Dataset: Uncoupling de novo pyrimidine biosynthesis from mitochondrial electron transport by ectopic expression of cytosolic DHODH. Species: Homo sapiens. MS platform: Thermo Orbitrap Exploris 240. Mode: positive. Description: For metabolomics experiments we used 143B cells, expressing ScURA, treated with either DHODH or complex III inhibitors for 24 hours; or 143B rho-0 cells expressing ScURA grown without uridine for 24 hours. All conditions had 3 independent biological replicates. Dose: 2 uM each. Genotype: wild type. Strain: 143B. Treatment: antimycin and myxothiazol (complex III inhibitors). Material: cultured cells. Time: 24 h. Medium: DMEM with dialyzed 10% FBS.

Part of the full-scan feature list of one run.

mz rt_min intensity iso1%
625.006 10.64 1.2e5 -
569.056 10.64 9.9e4 -
739.511 10.64 9.7e4 -
583.926 10.64 8.7e4 -
824.151 10.64 8.2e4 -
161.128 10.66 5.8e5 -
563.978 10.66 5.3e5 23
699.962 10.66 1.8e5 -
779.884 10.66 1.7e5 -
144.102 10.66 9.4e4 -
659.922 10.66 8.1e4 -
596.945 10.67 1.4e5 61
581.005 10.67 1.1e5 -
621.942 10.69 7.6e4 -
567.962 10.70 2.7e5 -
546.984 10.70 1.1e5 -
585.960 10.70 1.0e5 -
721.946 10.70 8.9e4 -
845.513 10.70 7.8e4 -
196.118 10.72 3.9e5 -
643.944 10.72 1.2e5 -
834.998 10.74 9.3e4 -
842.286 10.75 1.0e5 -
744.680 10.75 8.6e4 -
883.021 10.75 8.5e4 -
142.948 10.78 2.7e5 -
108.056 10.78 2.7e5 -
111.055 10.78 2.2e5 -
262.907 10.78 1.5e5 -
138.068 10.78 1.5e5 -
817.228 10.78 1.0e5 -
897.301 10.78 9.2e4 -
97.040 10.78 9.1e4 -
253.023 10.81 2.8e5 -
852.382 10.81 1.1e5 -
164.930 10.83 1.5e5 -
897.051 10.83 7.9e4 -
255.018 10.85 1.2e5 -
777.187 10.85 9.9e4 -
778.350 10.85 8.4e4 -
420.970 10.86 9.9e4 -
775.355 10.86 8.6e4 -
841.534 10.86 8.2e4 -
137.074 10.88 1.3e5 -
203.007 10.88 8.8e4 -
331.955 10.88 7.8e4 -
833.137 10.89 9.6e4 -
777.342 10.89 9.2e4 -
309.973 10.91 1.3e5 -
178.059 10.91 1.2e5 -
209.033 10.92 1.8e5 -
882.664 10.92 1.6e5 -
739.761 10.92 1.1e5 -
128.954 10.92 9.5e4 -
777.264 10.94 8.9e4 -
251.989 10.95 1.1e5 -
216.632 10.97 7.9e4 -
882.592 10.98 1.0e5 -
318.912 10.98 9.2e4 -
897.224 10.98 7.6e4 -
830.702 11.00 8.3e4 -
813.729 11.00 7.5e4 -
831.102 11.02 1.3e5 -
156.991 11.03 1.5e5 -
778.262 11.03 1.5e5 -
340.894 11.03 1.4e5 -
418.881 11.03 1.2e5 -
830.902 11.03 1.1e5 -
777.663 11.03 8.1e4 -
242.917 11.05 1.4e5 -
723.798 11.05 9.6e4 -
137.075 11.05 7.9e4 -
97.991 11.06 2.2e5 -
842.119 11.06 1.3e5 -
156.080 11.06 1.3e5 -
833.280 11.06 9.9e4 -
387.960 11.06 9.4e4 -
572.863 11.06 8.5e4 -
746.127 11.06 7.6e4 -
255.098 11.08 5.4e5 13
813.683 11.08 1.5e5 -
240.144 11.08 9.3e4 -
396.899 11.11 2.7e5 -
550.881 11.11 1.1e5 -
882.735 11.11 1.0e5 -
777.263 11.11 8.9e4 -
769.517 11.11 8.0e4 -
788.878 11.11 7.8e4 -
852.429 11.14 1.6e5 -
813.774 11.14 1.3e5 -
769.425 11.14 8.8e4 -
894.900 11.14 8.7e4 -
854.430 11.16 1.1e5 -
157.074 11.17 1.2e5 -
746.043 11.17 9.8e4 -
813.638 11.19 1.4e5 -
714.978 11.19 8.2e4 -
841.618 11.20 1.7e5 -
188.176 11.20 1.7e5 -
289.054 11.20 9.1e4 -
